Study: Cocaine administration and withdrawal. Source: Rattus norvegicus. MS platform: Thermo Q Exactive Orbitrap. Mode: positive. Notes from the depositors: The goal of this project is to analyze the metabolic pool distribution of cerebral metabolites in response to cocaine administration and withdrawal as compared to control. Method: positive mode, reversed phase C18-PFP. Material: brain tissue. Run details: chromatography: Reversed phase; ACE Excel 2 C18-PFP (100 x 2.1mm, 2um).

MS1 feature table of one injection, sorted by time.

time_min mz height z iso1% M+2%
5.11 521.3 2.4e4 - - -
5.11 575.6 2.3e4 - - -
5.11 351.3 2.3e4 - - -
5.12 570.1 8.8e4 1 27 -
5.12 347.2 8.4e4 - - -
5.12 341.4 8.1e4 - - -
5.12 164.3 6.0e4 - - -
5.12 194.2 3.7e4 - - -
5.12 348.1 3.6e4 - - -
5.12 430.3 2.3e4 - - -
5.12 503.2 2.2e4 - - -
5.12 414.2 2.2e4 - - -
5.12 295.9 6.6e4 - - -
5.12 417.3 3.2e4 - - -
5.12 512.2 3.2e4 1 44 -
5.12 412.2 2.9e4 - - -
5.13 229.2 1.0e5 - - -
5.13 283.2 9.7e4 - - -
5.13 277.1 5.0e4 - - -
5.13 228.3 4.9e4 - - -
5.13 305.5 3.7e4 - - -
5.13 450.8 2.2e4 - - -
5.14 244.1 8.7e4 - - -
5.14 251.2 5.4e4 - - -
5.14 245.2 5.3e4 - - -
5.15 243.0 6.3e4 - - -
5.15 269.1 4.8e4 - - -
5.15 621.5 4.7e4 1 35 -
5.15 216.2 4.3e4 - - -
5.15 616.4 3.4e4 - - -
5.15 591.5 3.1e4 - - -
5.15 586.6 2.9e4 - - -
5.15 275.1 2.8e4 - - -
5.15 259.3 5.5e4 - - -
5.15 225.1 5.0e4 - - -
5.15 265.2 4.7e4 - - -
5.15 276.1 4.3e4 - - -
5.15 431.2 2.2e4 - - -
5.16 359.3 9.5e4 - - -
5.16 377.3 8.9e4 - - -
